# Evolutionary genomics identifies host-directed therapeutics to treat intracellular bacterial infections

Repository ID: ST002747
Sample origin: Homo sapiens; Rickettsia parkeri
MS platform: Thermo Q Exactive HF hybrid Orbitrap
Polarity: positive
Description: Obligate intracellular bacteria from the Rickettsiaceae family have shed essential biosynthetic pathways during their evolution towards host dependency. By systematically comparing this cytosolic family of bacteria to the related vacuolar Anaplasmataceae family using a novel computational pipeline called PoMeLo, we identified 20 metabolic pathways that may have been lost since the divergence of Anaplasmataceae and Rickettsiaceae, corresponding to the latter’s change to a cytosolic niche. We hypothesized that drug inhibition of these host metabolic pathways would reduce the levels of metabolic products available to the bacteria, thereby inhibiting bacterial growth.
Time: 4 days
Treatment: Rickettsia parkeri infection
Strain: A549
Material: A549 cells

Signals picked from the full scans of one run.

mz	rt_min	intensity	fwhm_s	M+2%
1366.9749	9.54	3.6e6	6	47
220.1818	9.54	3.1e6	5	-
220.4256	9.54	2.2e6	5	-
220.4325	9.54	2.1e6	5	-
535.3781	9.54	1.8e6	5	-
984.7642	9.54	1.2e6	5	-
713.5505	9.54	1.2e6	5	-
665.6993	9.54	1.0e6	6	-
509.3624	9.54	9.7e5	5	-
659.5043	9.54	9.3e5	6	-
645.4878	9.54	8.9e5	5	-
220.1748	9.55	3.1e6	5	-
301.7891	9.55	2.1e6	4	-
886.7588	9.55	1.4e6	5	-
399.2526	9.55	1.1e6	5	-
907.7256	9.56	4.4e6	5	-
1375.9634	9.56	4.1e6	8	43
603.4407	9.56	1.5e6	5	-
638.6556	9.56	1.4e6	31	-
577.4250	9.56	1.1e6	5	-
781.6131	9.56	1.1e6	5	-
921.7423	9.56	8.6e6	5	-
1397.9435	9.56	2.8e6	8	48
664.6964	9.56	2.2e6	5	-
1426.9713	9.57	1.9e6	9	-
888.7767	9.58	2.1e6	3	-
740.6762	9.59	7.6e6	4	16
926.8168	9.59	2.6e6	13	-
912.8047	9.59	2.4e6	7	45
1457.0208	9.59	2.4e6	6	50
988.8325	9.59	2.0e6	9	-
1002.8492	9.59	1.8e6	10	-
810.7536	9.59	1.3e6	4	-
887.7909	9.59	1.1e6	4	-
898.7824	9.59	1.0e6	6	-
837.7738	9.59	4.9e6	7	-
805.7107	9.59	2.2e6	18	-
920.8244	9.59	1.1e6	7	-
771.6469	9.60	1.0e6	9	-
850.7852	9.61	6.5e6	9	20
1489.0831	9.61	1.2e6	8	-
1523.0516	9.61	1.1e6	7	-
1419.2125	9.61	1.1e6	6	-
1052.8630	9.61	1.1e6	5	-
355.0089	9.61	1.0e6	8	-
959.7815	9.61	9.0e5	7	-
1423.9565	9.62	1.1e7	8	44
836.7702	9.62	9.4e6	8	-
575.5034	9.62	7.9e6	10	-
822.7459	9.62	3.1e6	14	-
354.7440	9.62	1.7e6	8	-
354.9948	9.62	1.6e6	7	-
838.7770	9.62	1.6e6	8	-
1038.8480	9.62	1.2e6	4	37
354.7582	9.62	1.2e6	8	-
301.7924	9.62	3.7e6	9	-
493.4252	9.62	1.4e6	6	-
760.5843	9.62	1.4e6	9	-
1078.8798	9.62	1.0e6	5	-
1064.8637	9.62	1.0e6	4	-
1503.0989	9.63	1.8e6	7	-
1490.0866	9.63	1.1e6	6	-
495.4406	9.63	1.1e6	9	-
1419.8002	9.63	1.1e6	2	-
603.5346	9.64	1.4e6	8	-
1022.8115	9.64	9.1e5	8	-
848.7685	9.65	5.8e6	12	-
808.7296	9.65	1.6e6	7	-
1541.3659	9.65	1.4e6	5	58
833.7355	9.65	6.1e6	9	-
880.7379	9.65	3.0e6	5	-
1567.3807	9.65	2.6e6	6	-
997.7988	9.65	1.5e6	6	-
521.4563	9.67	4.4e6	11	-
892.7945	9.68	9.3e5	12	-
830.7230	9.68	4.9e6	16	-
849.7732	9.68	3.6e6	11	-
1593.3987	9.68	2.0e6	9	81
796.7219	9.68	1.5e6	10	-
519.4408	9.68	1.4e6	9	-
1427.9941	9.69	8.6e6	8	42
906.7546	9.69	5.4e6	10	-
1449.9719	9.69	5.0e6	9	47
1495.0380	9.69	2.1e6	10	-
601.5190	9.69	2.1e6	9	-
361.2480	9.69	9.0e5	8	-
797.6627	9.71	3.6e6	11	-
831.7261	9.71	2.8e6	16	-
813.6374	9.71	9.3e5	14	-
1204.3327	9.71	1.6e6	4	51
1202.3353	9.72	1.2e6	4	-
547.4720	9.73	5.8e6	14	-
301.7978	9.74	2.1e6	10	-
825.6844	9.74	1.3e6	9	-
1028.8627	9.74	9.4e5	10	-
1476.9939	9.74	2.0e6	6	-
839.6536	9.74	1.6e6	9	-
574.4912	9.74	9.6e5	8	-
823.6782	9.75	6.2e6	12	-
874.7851	9.76	6.4e6	13	-
